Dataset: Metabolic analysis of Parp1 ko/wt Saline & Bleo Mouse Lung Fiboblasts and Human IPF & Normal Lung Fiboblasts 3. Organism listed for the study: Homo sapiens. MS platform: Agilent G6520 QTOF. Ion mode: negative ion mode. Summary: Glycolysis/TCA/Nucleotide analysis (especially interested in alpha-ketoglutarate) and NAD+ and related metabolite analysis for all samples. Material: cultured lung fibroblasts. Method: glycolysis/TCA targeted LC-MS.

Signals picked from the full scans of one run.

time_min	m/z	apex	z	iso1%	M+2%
30.39	242.218	7.4e2	-	-	-
30.40	272.882	7.5e2	-	-	-
30.40	286.097	7.3e2	-	-	-
30.40	352.855	7.0e2	-	-	-
30.40	117.929	6.5e2	-	-	-
30.40	726.511	6.1e2	-	-	-
30.42	608.097	9.2e2	-	-	-
30.42	225.077	6.4e2	-	-	-
30.42	711.468	5.8e2	-	-	-
30.44	882.020	5.4e2	-	-	-
30.45	884.005	7.5e2	-	-	-
30.45	113.020	7.2e2	-	-	-
30.45	1092.130	5.0e2	-	-	-
30.47	150.933	7.1e2	-	-	-
30.47	796.019	6.7e2	-	-	-
30.47	181.003	6.6e2	-	-	-
30.47	197.807	6.2e2	-	-	-
30.47	330.917	5.8e2	-	-	-
30.47	935.962	5.5e2	-	-	-
30.49	286.910	7.3e2	-	-	-
30.49	187.095	6.9e2	-	-	-
30.49	250.978	5.2e2	-	-	-
30.49	1036.046	5.2e2	-	-	-
30.50	192.959	7.2e2	-	-	-
30.50	828.986	5.6e2	-	-	-
30.52	608.105	8.0e2	-	-	-
30.52	286.102	6.0e2	-	-	-
30.54	152.935	8.2e2	-	-	-
30.54	305.246	5.2e2	-	-	-
30.54	969.003	5.1e2	-	-	-
30.54	377.085	4.9e2	-	-	-
30.54	255.823	4.9e2	-	-	-
30.55	603.957	7.1e2	-	-	-
30.55	723.979	6.8e2	-	-	-
30.55	884.015	5.7e2	-	-	-
30.57	724.985	9.3e2	-	-	-
30.57	118.968	5.6e2	-	-	-
30.57	1005.009	5.4e2	-	-	-
30.59	209.067	8.3e2	-	-	-
30.59	713.489	6.2e2	2	52	-
30.60	276.045	5.7e2	-	-	-
30.60	277.051	5.1e2	-	-	-
30.62	151.053	1.1e3	-	-	-
30.62	177.037	9.8e2	-	-	-
30.62	299.005	7.0e2	-	-	-
30.62	329.092	5.5e2	-	-	-
30.64	316.060	8.8e2	-	-	-
30.64	250.037	8.5e2	-	-	-
30.64	211.062	8.0e2	-	-	-
30.65	325.017	1.0e3	-	-	-
30.65	223.021	8.4e2	-	-	-
30.65	225.078	8.0e2	-	-	-
30.65	183.005	7.1e2	-	-	-
30.65	312.169	6.6e2	-	-	-
30.65	327.014	5.2e2	-	-	-
30.65	1080.008	5.1e2	-	-	-
30.67	271.085	9.6e2	-	-	-
30.67	174.992	7.8e2	-	-	-
30.67	712.477	5.9e2	-	-	-
30.67	197.806	5.2e2	-	-	-
30.67	351.219	4.9e2	-	-	-
30.69	174.952	7.5e2	-	-	-
30.69	262.058	6.4e2	-	-	-
30.69	134.999	5.8e2	-	-	-
30.69	481.962	5.0e2	-	-	-
30.70	882.021	5.3e2	-	-	-
30.74	960.986	5.1e2	-	-	-
30.75	725.502	1.1e3	1	66	-
30.75	711.971	5.9e2	-	-	-
30.75	325.183	5.4e2	-	-	-
30.75	192.068	5.1e2	-	-	-
30.75	270.938	5.0e2	-	-	-
30.77	978.976	9.1e2	-	-	-
30.77	347.013	8.1e2	-	-	-
30.79	196.903	9.8e2	-	-	-
30.79	174.056	5.1e2	-	-	-
30.80	112.985	8.1e2	-	-	-
30.80	897.020	7.5e2	-	-	-
30.80	968.987	5.5e2	-	-	-
30.82	262.061	8.4e2	-	-	-
30.82	423.087	7.9e2	-	-	-
30.82	712.484	7.1e2	-	-	-
30.82	316.062	6.2e2	-	-	-
30.84	339.031	8.2e2	-	-	-
30.84	209.068	8.1e2	-	-	-
30.85	269.245	7.2e2	-	-	-
30.85	727.528	5.8e2	-	-	-
30.87	603.959	7.4e2	-	-	-
30.87	299.000	7.3e2	-	-	-
30.87	723.490	7.1e2	-	-	-
30.87	723.972	6.1e2	-	-	-
30.87	377.085	6.1e2	-	-	-
30.87	158.083	5.5e2	-	-	-
30.89	223.021	9.7e2	-	-	-
30.89	152.934	6.7e2	-	-	-
30.90	199.170	8.2e2	-	-	-
30.90	299.200	5.2e2	-	-	-
30.90	1036.041	5.0e2	-	-	-
30.92	271.154	7.0e2	-	-	-
30.92	347.084	6.4e2	-	-	-
30.92	599.102	6.3e2	-	-	-
30.92	725.995	6.0e2	-	-	-
30.92	312.906	4.9e2	-	-	-
30.93	173.956	7.8e2	-	-	-
30.93	174.955	7.6e2	-	-	-
30.93	249.973	5.6e2	-	-	-
30.93	593.978	5.2e2	-	-	-
30.93	345.011	5.1e2	-	-	-
30.97	286.103	8.1e2	-	-	-
30.97	711.477	7.6e2	1	73	-
30.97	250.981	6.8e2	-	-	-
30.97	828.982	5.7e2	-	-	-
30.98	723.479	8.2e2	-	-	-
30.98	736.482	5.5e2	-	-	-
30.98	242.214	5.0e2	-	-	-
31.00	176.989	9.2e2	-	-	-
31.00	305.024	8.9e2	-	-	-
31.00	269.243	8.8e2	-	-	-
31.00	277.048	6.5e2	-	-	-
31.02	192.910	6.3e2	-	-	-
31.02	192.069	5.9e2	-	-	-
31.03	345.092	7.6e2	-	-	-
31.03	174.988	7.3e2	-	-	-
31.03	858.976	6.6e2	-	-	-
31.03	192.955	6.4e2	-	-	-
31.05	999.015	9.0e2	-	-	-
31.05	796.015	8.9e2	-	-	-
31.05	603.955	8.1e2	-	-	-
31.05	593.984	7.3e2	-	-	-
31.05	303.233	7.1e2	-	-	-
31.05	481.964	6.3e2	-	-	-
31.05	197.806	6.0e2	-	-	-
31.05	272.883	5.9e2	-	-	-
31.05	1006.986	5.8e2	-	-	-
31.05	1010.030	5.7e2	-	-	-
31.05	1177.235	5.2e2	-	-	-
31.07	729.000	1.1e3	-	-	-
31.07	239.059	5.0e2	-	-	-
31.08	599.109	6.6e2	-	-	-
31.08	173.956	6.5e2	-	-	-
31.08	132.998	5.7e2	-	-	-
31.10	196.904	8.5e2	-	-	-
31.10	197.809	5.8e2	-	-	-
31.10	726.521	5.7e2	-	-	-
31.12	177.041	1.0e3	-	-	-
31.12	737.498	5.0e2	-	-	-
31.13	968.995	5.5e2	-	-	-
31.15	235.179	1.0e3	-	-	-
31.15	242.218	7.0e2	-	-	-
31.15	909.052	5.5e2	-	-	-
31.15	116.073	5.4e2	-	-	-
31.17	593.976	5.8e2	-	-	-
31.17	152.930	5.2e2	-	-	-
31.20	305.018	1.1e3	-	-	-
31.20	223.024	8.5e2	-	-	-
31.20	113.020	7.5e2	-	-	-
31.20	195.031	7.5e2	-	-	-
31.20	994.026	7.0e2	-	-	-
31.22	181.004	6.0e2	-	-	-
31.22	135.031	5.6e2	-	-	-
31.22	481.964	5.1e2	-	-	-
31.22	711.963	5.0e2	-	-	-
31.23	435.080	7.2e2	-	-	-
31.23	92.929	6.6e2	-	-	-
31.23	699.476	5.0e2	-	-	-
31.25	225.080	6.5e2	-	-	-
31.25	329.095	5.7e2	-	-	-
31.27	271.083	8.5e2	-	-	-
31.27	796.023	8.0e2	-	-	-
31.27	984.998	6.0e2	-	-	-
31.28	357.932	6.6e2	-	-	-
31.28	726.511	6.2e2	-	-	-
31.28	138.019	5.2e2	-	-	-
31.28	174.056	4.9e2	-	-	-
31.28	158.126	4.9e2	-	-	-
31.30	174.988	7.7e2	-	-	-
31.30	712.986	6.8e2	-	-	-
31.32	269.243	6.8e2	-	-	-
31.32	213.186	5.0e2	-	-	-
31.33	242.175	6.6e2	-	-	-
31.33	312.905	5.9e2	-	-	-
31.33	116.072	5.5e2	-	-	-
31.33	173.959	5.4e2	-	-	-
31.33	330.915	5.1e2	-	-	-
31.35	858.973	5.9e2	-	-	-
31.35	142.020	5.4e2	-	-	-
31.37	150.934	8.0e2	-	-	-
31.37	608.102	7.7e2	-	-	-
31.37	450.100	5.3e2	-	-	-
31.38	1036.063	6.7e2	-	-	-
31.38	262.059	6.0e2	-	-	-
31.38	192.957	5.9e2	-	-	-
31.38	982.281	5.2e2	-	-	-
31.38	710.471	4.9e2	-	-	-
31.40	724.983	8.2e2	-	-	-
31.40	325.019	8.0e2	-	-	-
31.40	130.087	7.8e2	-	-	-
31.40	272.881	7.6e2	-	-	-
31.40	723.478	7.5e2	-	-	-
31.40	195.809	5.3e2	-	-	-
